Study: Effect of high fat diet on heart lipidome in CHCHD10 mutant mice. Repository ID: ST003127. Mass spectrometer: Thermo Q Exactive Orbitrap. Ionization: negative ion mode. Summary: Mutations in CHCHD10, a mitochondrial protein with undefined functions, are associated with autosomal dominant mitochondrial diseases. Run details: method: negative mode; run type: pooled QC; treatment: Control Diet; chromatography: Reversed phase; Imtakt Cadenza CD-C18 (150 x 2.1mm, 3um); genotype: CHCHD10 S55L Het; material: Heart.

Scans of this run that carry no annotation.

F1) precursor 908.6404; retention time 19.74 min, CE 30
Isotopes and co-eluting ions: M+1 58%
#1 78.9590[0.109]
#2 229.9299[0.092]
#3 276.7824[0.097]
#4 283.2637[0.751]
#5 303.2325[0.435]
#6 311.2946[0.202]
#7 329.2490[0.189]
#8 337.3099[0.439]
#9 357.2788[1.000]
#10 420.6986[0.091]
#11 552.0004[0.090]
#12 602.1188[0.104]
#13 747.5147[0.099]
#14 848.6108[0.448]

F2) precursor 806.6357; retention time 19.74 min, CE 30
#1 78.9590[0.059]
#2 168.0431[0.076]
#3 224.0692[0.024]
#4 255.2328[1.000]
#5 256.2361[0.033]
#6 283.2641[0.423]
#7 508.3388[0.021]
#8 746.5695[0.281]

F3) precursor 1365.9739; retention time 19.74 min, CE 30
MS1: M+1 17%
#1 178.2061[0.740]
#2 284.8268[0.769]
#3 381.9209[0.948]
#4 857.3257[1.000]
#5 1021.0731[0.872]

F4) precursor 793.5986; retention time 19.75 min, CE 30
#1 78.9589[0.415]
#2 140.0115[0.205]
#3 168.0429[0.455]
#4 196.0383[0.133]
#5 283.2643[1.000]
#6 284.2676[0.546]
#7 285.2581[0.190]
#8 286.2612[0.160]
#9 329.2485[0.767]
#10 330.2516[0.597]
#11 331.2633[0.176]
#12 480.3110[0.090]
#13 481.3126[0.084]
#14 743.6075[0.487]

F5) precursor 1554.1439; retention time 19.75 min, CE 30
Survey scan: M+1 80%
#1 62.6808[0.096]
#2 91.8091[0.309]
#3 130.1535[0.094]
#4 133.5957[0.094]
#5 148.8682[0.094]
#6 163.9433[0.091]
#7 235.4721[0.107]
#8 250.2043[0.090]
#9 276.9658[0.099]
#10 283.2645[0.561]
#11 303.2315[1.000]
#12 650.5392[0.105]
#13 766.5331[0.160]
#14 1320.5718[0.110]

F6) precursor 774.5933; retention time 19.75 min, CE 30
#1 59.0134[0.109]
#2 78.9588[0.264]
#3 140.0121[0.116]
#4 177.1648[0.032]
#5 196.0377[0.188]
#6 267.2695[0.117]
#7 281.2492[0.303]
#8 282.2517[0.270]
#9 283.2406[0.410]
#10 327.2327[1.000]
#11 327.2713[0.043]
#12 329.2470[0.045]
#13 446.3039[0.172]
#14 464.3137[0.496]

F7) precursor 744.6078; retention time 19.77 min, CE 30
#1 78.9589[0.551]
#2 79.0306[0.042]
#3 140.0118[0.065]
#4 168.0427[0.516]
#5 192.0836[0.058]
#6 279.2328[0.963]
#7 280.2366[1.000]
#8 281.2397[0.373]
#9 283.2633[0.317]
#10 284.2674[0.383]
#11 285.2708[0.098]
#12 481.3214[0.071]
#13 593.1546[0.059]
#14 744.6031[0.332]

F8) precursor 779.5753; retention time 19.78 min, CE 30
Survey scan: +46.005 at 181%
#1 53.9122[0.162]
#2 60.0523[0.144]
#3 78.9589[0.187]
#4 80.1060[0.202]
#5 98.0043[0.192]
#6 133.9251[0.235]
#7 183.8612[0.202]
#8 255.2318[0.444]
#9 297.2785[0.487]
#10 303.2334[1.000]
#11 329.2469[0.788]
#12 330.2510[0.828]
#13 331.2591[0.271]
#14 779.5641[0.282]

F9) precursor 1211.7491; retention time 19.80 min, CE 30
#1 78.9590[0.275]
#2 152.9957[1.000]
#3 279.2325[0.446]
#4 305.2469[0.163]
#5 331.7103[0.028]
#6 381.9336[0.026]
#7 433.2361[0.049]
#8 459.2504[0.035]
#9 478.8221[0.031]
#10 530.9763[0.030]

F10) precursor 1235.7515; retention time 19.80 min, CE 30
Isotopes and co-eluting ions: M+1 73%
#1 78.9590[0.151]
#2 126.9147[0.076]
#3 152.9958[1.000]
#4 171.0064[0.091]
#5 279.2332[0.533]
#6 281.2485[0.100]
#7 542.4492[0.114]
#8 557.7766[0.090]
#9 687.6183[0.097]
#10 738.4609[0.110]

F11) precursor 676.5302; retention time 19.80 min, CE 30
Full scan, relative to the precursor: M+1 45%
#1 255.2328[1.000]
#2 438.2971[0.054]
#3 676.5243[0.164]

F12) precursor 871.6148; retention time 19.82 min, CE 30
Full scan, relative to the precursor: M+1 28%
#1 82.0732[0.044]
#2 96.9266[0.043]
#3 107.9764[0.050]
#4 109.0691[0.043]
#5 110.8559[0.039]
#6 112.9854[1.000]
#7 168.0421[0.058]
#8 201.7693[0.039]
#9 205.8707[0.045]
#10 297.2789[0.081]
#11 305.2487[0.340]
#12 306.2526[0.178]
#13 368.8528[0.048]
#14 581.2764[0.050]

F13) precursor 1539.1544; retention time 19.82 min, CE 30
#1 52.9342[0.337]
#2 72.6624[0.390]
#3 91.8049[0.556]
#4 91.8098[0.986]
#5 110.8537[0.427]
#6 140.6870[0.471]
#7 141.4784[0.450]
#8 146.7739[0.424]
#9 263.7352[0.523]
#10 279.2320[0.794]
#11 303.2319[1.000]
#12 452.3815[0.443]
#13 1192.4722[0.500]

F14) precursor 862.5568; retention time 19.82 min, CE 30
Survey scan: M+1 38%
#1 103.0703[0.044]
#2 140.0120[0.060]
#3 196.0375[0.056]
#4 272.1592[0.048]
#5 283.2635[0.526]
#6 307.2651[0.090]
#7 308.2679[0.229]
#8 309.2714[0.199]
#9 331.2640[1.000]
#10 463.8547[0.052]
#11 480.3056[0.069]
#12 592.8708[0.061]
#13 631.7955[0.053]
#14 794.5651[0.330]

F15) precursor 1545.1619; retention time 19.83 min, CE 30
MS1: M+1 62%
#1 79.3865[0.072]
#2 91.8099[0.073]
#3 98.0778[0.078]
#4 104.7810[0.068]
#5 135.6543[0.086]
#6 139.3096[0.091]
#7 220.1127[0.082]
#8 279.2330[1.000]
#9 280.2360[0.304]
#10 297.2795[0.364]
#11 323.5558[0.092]
#12 897.4821[0.093]
#13 1063.5020[0.093]
#14 1228.9370[0.105]

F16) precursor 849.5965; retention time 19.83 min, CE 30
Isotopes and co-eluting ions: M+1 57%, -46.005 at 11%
#1 61.9880[1.000]
#2 281.2490[0.077]
#3 283.2649[0.049]
#4 307.2634[0.117]
#5 308.2693[0.023]

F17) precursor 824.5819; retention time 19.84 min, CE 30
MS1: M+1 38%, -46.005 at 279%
#1 168.0430[0.028]
#2 279.2335[0.098]
#3 281.2229[0.022]
#4 281.2484[1.000]
#5 282.2518[0.216]
#6 283.2642[0.442]
#7 284.2675[0.097]
#8 705.2507[0.021]
#9 772.5886[0.195]
#10 774.5925[0.055]

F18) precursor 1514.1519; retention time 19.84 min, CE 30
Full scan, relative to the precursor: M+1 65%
#1 51.2357[0.041]
#2 67.0496[0.045]
#3 88.2416[0.045]
#4 91.8088[0.108]
#5 182.5248[0.049]
#6 204.5702[0.052]
#7 279.2325[1.000]
#8 281.2480[0.089]
#9 446.3033[0.060]
#10 464.3154[0.091]
#11 551.7947[0.063]
#12 726.5425[0.099]

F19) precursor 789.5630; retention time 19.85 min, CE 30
#1 78.9589[0.542]
#2 140.0121[0.131]
#3 152.9957[0.189]
#4 160.0201[0.108]
#5 279.2321[0.164]
#6 281.2473[0.273]
#7 283.2401[0.191]
#8 283.2669[0.197]
#9 284.2695[0.157]
#10 327.2325[1.000]
#11 328.2358[0.251]
#12 623.5373[0.129]
#13 789.5568[0.195]

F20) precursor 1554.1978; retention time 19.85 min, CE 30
#1 91.8063[0.458]
#2 147.1623[0.118]
#3 151.7193[0.112]
#4 283.2635[0.774]
#5 303.2316[0.197]
#6 305.2443[0.114]
#7 331.2644[1.000]
#8 332.2670[0.376]
#9 398.9905[0.115]
#10 628.0204[0.140]
#11 766.5441[0.154]
#12 794.5740[0.140]
#13 819.2363[0.121]
#14 975.4950[0.119]

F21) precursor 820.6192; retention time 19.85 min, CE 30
#1 61.9880[0.668]
#2 78.9590[0.378]
#3 140.0116[0.247]
#4 168.0433[0.253]
#5 283.2437[0.172]
#6 284.2459[0.186]
#7 309.2795[0.507]
#8 311.2954[0.576]
#9 312.2987[0.514]
#10 313.3021[0.274]
#11 327.2338[0.301]
#12 328.2369[0.295]
#13 331.2644[1.000]
#14 770.6172[0.180]

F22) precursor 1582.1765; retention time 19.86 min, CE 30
#1 91.8060[0.071]
#2 134.3833[0.033]
#3 140.0121[0.062]
#4 196.0383[0.041]
#5 283.2640[0.640]
#6 284.2681[0.038]
#7 305.2497[0.041]
#8 331.2643[1.000]
#9 339.2012[0.030]
#10 480.3129[0.035]
#11 589.4763[0.031]
#12 794.5728[0.317]
#13 1088.1191[0.032]
#14 1109.9420[0.037]

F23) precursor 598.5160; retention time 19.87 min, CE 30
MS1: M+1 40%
#1 61.9880[1.000]

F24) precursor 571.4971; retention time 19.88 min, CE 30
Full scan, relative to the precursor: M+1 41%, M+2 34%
#1 53.9486[0.574]
#2 61.0463[0.652]
#3 149.1548[0.707]
#4 290.3254[1.000]
#5 331.0834[0.737]
#6 392.1088[0.827]
#7 543.9681[0.843]
#8 566.9401[0.906]

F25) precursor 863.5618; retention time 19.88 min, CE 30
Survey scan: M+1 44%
#1 53.0572[0.079]
#2 54.9568[0.081]
#3 84.9095[0.084]
#4 283.2639[0.631]
#5 284.2689[0.130]
#6 331.2643[1.000]
#7 332.2668[0.612]
#8 504.6882[0.109]
#9 538.7217[0.117]
#10 717.2182[0.118]
#11 766.7610[0.131]
#12 795.5674[0.226]

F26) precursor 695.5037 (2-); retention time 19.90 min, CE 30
#1 91.8089[0.036]
#2 100.9333[0.022]
#3 115.9206[1.000]
#4 158.9755[0.597]
#5 468.8521[0.023]
#6 482.9029[0.024]

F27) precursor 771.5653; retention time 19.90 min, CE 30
#1 78.9589[0.084]
#2 89.8811[0.080]
#3 134.9856[0.089]
#4 140.0119[0.114]
#5 268.3047[0.087]
#6 281.2480[0.192]
#7 283.2644[0.549]
#8 284.2681[0.474]
#9 285.2697[0.209]
#10 305.2484[0.496]
#11 306.2518[1.000]
#12 307.2547[0.697]
#13 699.8506[0.127]
#14 771.5554[0.152]

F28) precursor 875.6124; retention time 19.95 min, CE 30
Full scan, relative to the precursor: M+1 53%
#1 61.9880[1.000]
#2 78.9592[0.040]
#3 142.8236[0.038]
#4 180.2094[0.039]
#5 189.8864[0.044]
#6 304.7289[0.037]
#7 320.0629[0.040]
#8 338.0350[0.037]
#9 339.1992[0.253]
#10 343.7715[0.042]
#11 361.0555[0.039]
#12 398.0279[0.046]
#13 432.7673[0.043]
#14 505.7698[0.047]

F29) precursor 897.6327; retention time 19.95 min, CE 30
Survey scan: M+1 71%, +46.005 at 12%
#1 71.0612[0.057]
#2 78.9588[0.100]
#3 89.9183[0.069]
#4 112.9855[1.000]
#5 145.0471[0.057]
#6 203.9111[0.057]
#7 229.0665[0.058]
#8 290.3155[0.054]
#9 331.2638[0.259]
#10 332.2669[0.109]
#11 386.2170[0.067]
#12 637.0833[0.066]
#13 717.3962[0.072]
#14 837.6225[0.089]

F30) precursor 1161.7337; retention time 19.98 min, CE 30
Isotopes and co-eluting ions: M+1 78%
#1 78.9589[0.271]
#2 82.0948[0.062]
#3 152.9956[1.000]
#4 253.2178[0.262]
#5 279.2321[0.358]
#6 281.2482[0.229]
#7 344.3767[0.061]
#8 382.8275[0.062]
#9 601.5262[0.070]
#10 639.1915[0.070]
#11 724.9344[0.065]
#12 755.9670[0.066]
#13 773.5225[0.067]
#14 882.0428[0.066]

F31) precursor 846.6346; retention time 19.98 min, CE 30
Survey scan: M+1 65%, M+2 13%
#1 61.9880[0.683]
#2 78.9589[0.072]
#3 168.0429[0.163]
#4 280.2349[0.056]
#5 281.2489[1.000]
#6 282.2504[0.046]
#7 292.9157[0.055]
#8 297.2797[0.323]
#9 309.2815[0.058]
#10 329.2485[0.064]
#11 603.8887[0.047]
#12 786.5986[0.268]
#13 796.6366[0.054]
#14 842.7237[0.050]

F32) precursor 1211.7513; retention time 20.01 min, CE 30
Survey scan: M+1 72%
#1 60.9087[0.036]
#2 78.9590[0.321]
#3 82.8965[0.040]
#4 83.0435[0.043]
#5 152.9956[1.000]
#6 172.0114[0.045]
#7 198.2159[0.043]
#8 279.2321[0.443]
#9 305.2466[0.097]
#10 433.2364[0.106]
#11 743.5029[0.056]

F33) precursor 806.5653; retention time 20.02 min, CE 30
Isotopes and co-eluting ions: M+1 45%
#1 59.0134[0.056]
#2 78.9590[0.138]
#3 140.0116[0.123]
#4 168.0426[0.071]
#5 196.0376[0.087]
#6 255.2329[1.000]
#7 283.2645[0.428]
#8 285.2588[0.239]
#9 297.2797[0.931]
#10 329.2484[0.847]
#11 330.2509[0.027]
#12 494.3263[0.100]
#13 746.5686[0.260]
#14 806.5690[0.272]

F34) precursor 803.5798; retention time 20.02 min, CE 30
#1 78.9589[0.553]
#2 168.0429[0.665]
#3 355.2644[0.083]
#4 356.2676[0.067]
#5 743.6069[1.000]
#6 803.5797[0.042]

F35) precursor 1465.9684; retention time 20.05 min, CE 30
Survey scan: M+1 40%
#1 108.9690[0.680]
#2 190.8004[0.836]
#3 255.2323[0.771]
#4 302.9988[0.914]
#5 1073.0106[0.985]
#6 1356.7452[1.000]

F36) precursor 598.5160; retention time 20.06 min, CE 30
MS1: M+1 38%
#1 61.9880[1.000]

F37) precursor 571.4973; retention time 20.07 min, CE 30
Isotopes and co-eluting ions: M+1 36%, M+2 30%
#1 55.9642[0.769]
#2 280.3229[0.925]
#3 391.7591[0.834]
#4 402.7144[1.000]
#5 551.9122[0.898]

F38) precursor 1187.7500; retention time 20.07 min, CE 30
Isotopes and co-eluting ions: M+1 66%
#1 78.9589[0.266]
#2 96.9693[0.041]
#3 152.9957[1.000]
#4 171.0064[0.046]
#5 279.2328[0.616]
#6 280.2359[0.026]
#7 281.2488[0.128]
#8 415.2242[0.058]
#9 433.2334[0.051]
#10 435.2511[0.062]
#11 695.4608[0.040]

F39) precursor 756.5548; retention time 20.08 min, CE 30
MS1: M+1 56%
#1 60.0130[0.035]
#2 60.8867[0.036]
#3 66.0300[0.032]
#4 97.1247[0.037]
#5 164.0394[0.040]
#6 279.2327[1.000]
#7 281.2497[0.050]
#8 297.2781[0.419]
#9 336.7445[0.043]
#10 699.7691[0.045]

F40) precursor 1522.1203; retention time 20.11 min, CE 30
#1 64.6665[0.064]
#2 78.9592[0.072]
#3 91.8079[0.266]
#4 111.7449[0.064]
#5 140.5742[0.062]
#6 155.8348[0.074]
#7 281.2485[1.000]
#8 283.2641[0.327]
#9 285.2592[0.154]
#10 329.2490[0.578]
#11 464.3123[0.095]
#12 637.0674[0.080]
#13 744.5485[0.155]
#14 776.5547[0.304]

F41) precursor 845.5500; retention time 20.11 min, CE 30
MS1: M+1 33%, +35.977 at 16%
#1 78.9588[0.356]
#2 162.1048[0.237]
#3 168.0432[0.338]
#4 248.9753[0.233]
#5 279.2338[0.447]
#6 280.2374[0.272]
#7 281.2468[0.831]
#8 297.2787[0.453]
#9 298.2826[0.243]
#10 329.2483[1.000]
#11 330.2533[0.770]
#12 507.7518[0.243]
#13 642.4671[0.252]
#14 777.5593[0.743]

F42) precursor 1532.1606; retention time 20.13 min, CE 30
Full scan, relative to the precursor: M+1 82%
#1 54.5676[0.033]
#2 58.3182[0.028]
#3 71.7976[0.028]
#4 78.9590[0.028]
#5 91.8101[0.140]
#6 141.8971[0.029]
#7 200.1163[0.030]
#8 220.0909[0.026]
#9 222.8160[0.031]
#10 281.2485[1.000]
#11 282.2530[0.035]
#12 283.2646[0.351]
#13 482.7259[0.031]
#14 744.5508[0.149]

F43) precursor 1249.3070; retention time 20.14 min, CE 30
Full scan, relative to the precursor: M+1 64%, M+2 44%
#1 70.0116[0.152]
#2 91.0218[0.742]
#3 149.0095[0.203]
#4 165.0406[1.000]
#5 223.0282[0.645]
#6 479.5204[0.164]
#7 678.9354[0.179]
#8 756.6336[0.182]
#9 810.8701[0.192]

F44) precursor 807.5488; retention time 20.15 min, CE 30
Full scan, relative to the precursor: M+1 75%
#1 61.9880[0.090]
#2 78.9590[0.057]
#3 140.0119[0.075]
#4 168.0434[0.032]
#5 255.2330[0.226]
#6 256.2371[0.116]
#7 281.2484[1.000]
#8 283.2640[0.369]
#9 284.2677[0.079]
#10 297.2791[0.100]
#11 298.2838[0.086]
#12 329.2484[0.102]
#13 330.2517[0.058]
#14 744.5545[0.229]

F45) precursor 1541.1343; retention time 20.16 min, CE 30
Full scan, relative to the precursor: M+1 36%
#1 91.8067[0.867]
#2 150.0377[0.135]
#3 281.2487[1.000]
#4 282.2527[0.153]
#5 283.2642[0.280]
#6 303.2341[0.448]
#7 311.2959[0.128]
#8 512.3210[0.140]
#9 619.0828[0.167]
#10 708.5859[0.144]
#11 744.5510[0.146]
#12 874.5001[0.139]
#13 948.6713[0.149]
#14 1185.4990[0.141]

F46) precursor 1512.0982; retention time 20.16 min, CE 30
#1 62.8373[0.037]
#2 67.1504[0.040]
#3 67.3644[0.047]
#4 79.0407[0.043]
#5 91.8073[0.294]
#6 104.6103[0.042]
#7 232.0405[0.051]
#8 281.2484[1.000]
#9 283.2639[0.217]
#10 321.7673[0.044]
#11 457.4804[0.047]
#12 466.3483[0.049]
#13 744.5498[0.180]
#14 747.0018[0.066]

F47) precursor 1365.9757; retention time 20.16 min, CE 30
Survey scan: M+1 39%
#1 53.8971[0.670]
#2 215.2387[1.000]
#3 286.0233[0.848]
#4 573.5264[0.842]
#5 831.0349[0.900]
#6 932.6119[0.872]

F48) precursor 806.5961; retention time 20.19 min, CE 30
#1 78.9590[0.402]
#2 138.9004[0.029]
#3 140.0117[0.051]
#4 168.0429[0.365]
#5 255.2329[1.000]
#6 281.2479[0.302]
#7 283.2639[0.533]
#8 285.2592[0.037]
#9 297.2796[0.424]
#10 329.2483[0.380]
#11 594.1422[0.031]
#12 744.5477[0.057]
#13 745.6143[0.160]
#14 746.6330[0.349]

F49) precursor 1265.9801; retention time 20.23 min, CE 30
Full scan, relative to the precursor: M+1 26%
#1 59.0906[0.604]
#2 69.0484[0.643]
#3 115.0079[0.766]
#4 158.8255[0.740]
#5 166.0305[0.831]
#6 212.0012[0.827]
#7 477.5257[0.842]
#8 1124.5677[1.000]
#9 1125.6689[0.935]

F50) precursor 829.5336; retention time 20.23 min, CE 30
#1 61.9880[0.193]
#2 78.9589[0.751]
#3 168.0429[0.825]
#4 245.0025[0.024]
#5 272.9838[0.023]
#6 281.2484[0.555]
#7 282.2506[0.087]
#8 283.2635[0.250]
#9 284.2685[0.031]
#10 585.5684[0.025]
#11 664.8127[0.027]
#12 745.5613[0.092]
#13 769.6234[1.000]
#14 829.5261[0.056]

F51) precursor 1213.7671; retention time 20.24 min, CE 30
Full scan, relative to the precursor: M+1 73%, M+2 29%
#1 60.9974[0.040]
#2 78.9588[0.325]
#3 130.0593[0.045]
#4 152.9958[1.000]
#5 196.7785[0.040]
#6 279.2327[0.581]
#7 307.2643[0.081]
#8 433.2342[0.048]

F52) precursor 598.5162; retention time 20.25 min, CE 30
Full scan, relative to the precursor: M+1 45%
#1 61.9880[1.000]

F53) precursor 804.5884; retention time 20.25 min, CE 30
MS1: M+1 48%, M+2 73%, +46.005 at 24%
#1 78.9590[0.962]
#2 168.0429[0.788]
#3 169.0460[0.037]
#4 247.7520[0.040]
#5 255.2322[0.207]
#6 281.2485[0.629]
#7 355.2646[0.269]
#8 359.2956[0.374]
#9 373.7440[0.042]
#10 466.3285[0.132]
#11 743.6049[0.233]
#12 744.6155[1.000]
#13 745.6194[0.060]
#14 804.5910[0.244]

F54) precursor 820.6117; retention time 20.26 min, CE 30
#1 61.9879[0.072]
#2 78.9590[0.271]
#3 168.0427[0.161]
#4 196.0382[0.058]
#5 255.2328[1.000]
#6 269.2483[0.369]
#7 283.2649[0.468]
#8 297.2801[0.505]
#9 303.2324[0.154]
#10 311.2955[0.340]
#11 329.2490[0.427]
#12 333.2813[0.250]
#13 357.2811[0.277]
#14 760.5885[0.317]

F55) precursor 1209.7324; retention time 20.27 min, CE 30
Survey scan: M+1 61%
#1 54.8909[0.167]
#2 57.0196[0.190]
#3 70.9192[0.167]
#4 150.0846[0.192]
#5 152.9959[0.944]
#6 279.2327[1.000]
#7 281.2486[0.786]
#8 335.7082[0.198]
#9 380.3867[0.236]
#10 391.3729[0.235]
#11 401.3198[0.218]
#12 596.7390[0.250]
#13 650.2937[0.236]

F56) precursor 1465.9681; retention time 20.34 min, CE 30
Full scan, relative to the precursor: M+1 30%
#1 147.8130[0.562]
#2 190.0433[0.619]
#3 232.1478[0.575]
#4 232.9477[0.581]
#5 263.9918[0.598]
#6 303.0272[0.635]
#7 409.7011[0.628]
#8 410.9699[0.578]
#9 542.4561[0.601]
#10 656.9650[0.622]
#11 771.6592[1.000]
#12 856.3145[0.783]
#13 896.7160[0.674]
#14 1148.9695[0.775]

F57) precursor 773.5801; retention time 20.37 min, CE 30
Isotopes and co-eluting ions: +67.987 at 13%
#1 77.0792[0.103]
#2 279.2330[0.785]
#3 280.2364[1.000]
#4 280.2647[0.111]
#5 281.2390[0.702]
#6 285.2705[0.102]
#7 307.2678[0.105]
#8 308.2655[0.151]
#9 311.2944[0.202]
#10 312.3004[0.566]
#11 313.3019[0.099]
#12 584.8736[0.105]
#13 715.1892[0.116]
#14 773.5862[0.300]

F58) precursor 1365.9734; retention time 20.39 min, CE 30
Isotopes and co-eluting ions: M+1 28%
#1 276.8439[1.000]
#2 493.3650[1.000]
#3 727.0271[0.839]
#4 751.2476[0.915]
#5 758.5479[0.903]
#6 844.1846[0.879]

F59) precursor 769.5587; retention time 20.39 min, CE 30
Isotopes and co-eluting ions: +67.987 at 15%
#1 140.0115[0.064]
#2 196.0377[0.037]
#3 279.2327[1.000]
#4 279.2636[0.022]
#5 283.2642[0.106]
#6 284.2671[0.038]
#7 305.2473[0.096]
#8 306.2514[0.081]
#9 307.2638[0.207]
#10 311.2953[0.385]

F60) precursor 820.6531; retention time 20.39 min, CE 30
#1 61.9880[0.208]
#2 78.9590[0.882]
#3 168.0426[0.642]
#4 255.2332[0.344]
#5 269.2487[0.064]
#6 283.2634[0.123]
#7 297.2791[0.117]
#8 310.2835[0.124]
#9 311.2949[0.633]
#10 312.8312[0.065]
#11 329.2486[0.402]
#12 696.7430[0.068]
#13 759.6209[0.113]
#14 760.6315[1.000]
